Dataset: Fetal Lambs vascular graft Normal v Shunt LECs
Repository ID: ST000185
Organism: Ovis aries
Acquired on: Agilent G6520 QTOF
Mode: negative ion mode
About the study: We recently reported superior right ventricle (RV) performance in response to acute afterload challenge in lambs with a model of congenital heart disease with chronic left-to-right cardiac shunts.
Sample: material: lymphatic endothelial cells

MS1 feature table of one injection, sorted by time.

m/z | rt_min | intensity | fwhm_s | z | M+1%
410.842 | 6.46 | 1.4e3 | 9 | - | -
154.061 | 6.46 | 1.4e3 | 11 | - | -
552.636 | 6.46 | 1.3e3 | 26 | - | -
470.719 | 6.48 | 2.0e3 | 7 | - | -
406.916 | 6.48 | 1.8e3 | 10 | - | -
674.520 | 6.48 | 1.7e3 | 18 | - | -
820.477 | 6.48 | 1.6e3 | 4 | - | -
853.395 | 6.48 | 1.5e3 | 7 | - | -
714.711 | 6.48 | 1.5e3 | 9 | - | -
350.806 | 6.49 | 3.8e3 | 42 | - | -
582.642 | 6.49 | 2.5e3 | 35 | - | -
193.022 | 6.49 | 2.3e3 | 9 | - | -
276.837 | 6.49 | 1.8e3 | 10 | - | -
434.801 | 6.49 | 1.8e3 | 9 | - | -
680.507 | 6.51 | 2.7e3 | 19 | - | -
910.349 | 6.51 | 2.2e3 | 13 | - | -
548.638 | 6.51 | 2.1e3 | 25 | - | -
1146.187 | 6.51 | 2.0e3 | 11 | - | -
1031.979 | 6.51 | 1.8e3 | 59 | - | -
594.689 | 6.51 | 1.5e3 | 9 | - | -
706.998 | 6.51 | 1.5e3 | 12 | - | -
648.555 | 6.51 | 1.5e3 | 13 | - | -
825.405 | 6.51 | 1.4e3 | 10 | - | -
412.829 | 6.51 | 1.4e3 | 9 | - | -
802.442 | 6.51 | 1.3e3 | 9 | - | -
647.631 | 6.51 | 1.3e3 | 4 | - | -
966.297 | 6.53 | 3.3e3 | 12 | - | -
192.993 | 6.53 | 2.9e3 | 79 | - | -
572.765 | 6.53 | 2.4e3 | 9 | - | -
586.634 | 6.53 | 2.3e3 | 28 | - | -
348.808 | 6.53 | 2.3e3 | 29 | - | -
528.676 | 6.53 | 1.8e3 | 28 | - | -
243.962 | 6.53 | 1.8e3 | 19 | - | -
1148.184 | 6.53 | 1.6e3 | 6 | - | -
252.901 | 6.53 | 1.6e3 | 9 | - | -
1016.987 | 6.53 | 1.6e3 | 11 | - | -
807.994 | 6.53 | 1.5e3 | 22 | - | -
649.627 | 6.53 | 1.4e3 | 9 | - | -
250.834 | 6.54 | 2.6e3 | 39 | - | -
524.681 | 6.54 | 2.1e3 | 31 | - | -
856.382 | 6.54 | 1.8e3 | 7 | - | -
361.865 | 6.54 | 1.4e3 | 7 | - | -
560.741 | 6.54 | 1.3e3 | 17 | - | -
997.012 | 6.54 | 1.3e3 | 24 | - | -
214.836 | 6.54 | 1.3e3 | 14 | - | -
490.764 | 6.56 | 4.1e3 | 44 | - | -
492.762 | 6.56 | 3.6e3 | 47 | - | -
466.721 | 6.56 | 3.6e3 | 38 | - | -
129.039 | 6.56 | 2.5e3 | 21 | - | -
352.803 | 6.56 | 2.4e3 | 37 | - | -
193.024 | 6.56 | 2.1e3 | 16 | - | -
324.918 | 6.56 | 2.0e3 | 7 | - | -
978.977 | 6.56 | 1.5e3 | 35 | - | -
767.442 | 6.56 | 1.4e3 | 11 | - | -
735.476 | 6.56 | 1.4e3 | 9 | - | -
816.465 | 6.56 | 1.4e3 | 8 | - | -
624.546 | 6.56 | 1.4e3 | 15 | - | -
592.662 | 6.56 | 1.3e3 | 11 | - | -
656.685 | 6.58 | 1.6e3 | 16 | - | -
96.922 | 6.59 | 4.3e3 | 49 | - | -
468.718 | 6.59 | 3.3e3 | 35 | - | -
248.837 | 6.59 | 2.1e3 | 48 | - | -
677.514 | 6.59 | 2.1e3 | 10 | - | -
1147.175 | 6.59 | 1.8e3 | 11 | - | -
464.725 | 6.59 | 1.8e3 | 38 | - | -
254.900 | 6.59 | 1.8e3 | 8 | - | -
791.459 | 6.59 | 1.7e3 | 14 | - | -
282.252 | 6.59 | 1.7e3 | 49 | - | -
958.966 | 6.59 | 1.7e3 | 19 | - | -
908.352 | 6.59 | 1.5e3 | 6 | - | -
855.388 | 6.59 | 1.5e3 | 18 | - | -
1115.252 | 6.59 | 1.4e3 | 8 | - | -
508.632 | 6.59 | 1.3e3 | 9 | - | -
778.464 | 6.59 | 1.3e3 | 9 | - | -
325.185 | 6.59 | 1.3e3 | 40 | - | -
291.200 | 6.59 | 1.3e3 | 10 | - | -
374.820 | 6.61 | 4.8e3 | 27 | - | -
267.062 | 6.61 | 3.8e3 | 27 | - | -
608.608 | 6.61 | 3.4e3 | 11 | - | -
584.574 | 6.61 | 3.2e3 | 27 | - | -
606.612 | 6.61 | 2.7e3 | 26 | - | -
538.799 | 6.61 | 2.0e3 | 21 | - | -
464.684 | 6.61 | 1.8e3 | 27 | - | -
1176.043 | 6.61 | 1.7e3 | 15 | - | -
296.823 | 6.61 | 1.5e3 | 23 | - | -
236.876 | 6.61 | 1.4e3 | 15 | - | -
146.004 | 6.61 | 1.4e3 | 12 | - | -
552.578 | 6.61 | 1.4e3 | 19 | - | -
1039.891 | 6.61 | 1.4e3 | 26 | - | -
618.640 | 6.61 | 1.3e3 | 12 | - | -
968.306 | 6.63 | 3.6e3 | 14 | - | -
440.679 | 6.63 | 3.3e3 | 18 | - | -
622.545 | 6.63 | 3.1e3 | 18 | - | -
584.636 | 6.63 | 3.1e3 | 35 | - | -
912.344 | 6.63 | 2.8e3 | 14 | - | -
1088.215 | 6.63 | 2.7e3 | 14 | - | -
800.422 | 6.63 | 2.6e3 | 23 | - | -
793.446 | 6.63 | 2.4e3 | 15 | - | -
1144.182 | 6.63 | 2.3e3 | 14 | 1 | 98
470.710 | 6.63 | 2.1e3 | 7 | - | -
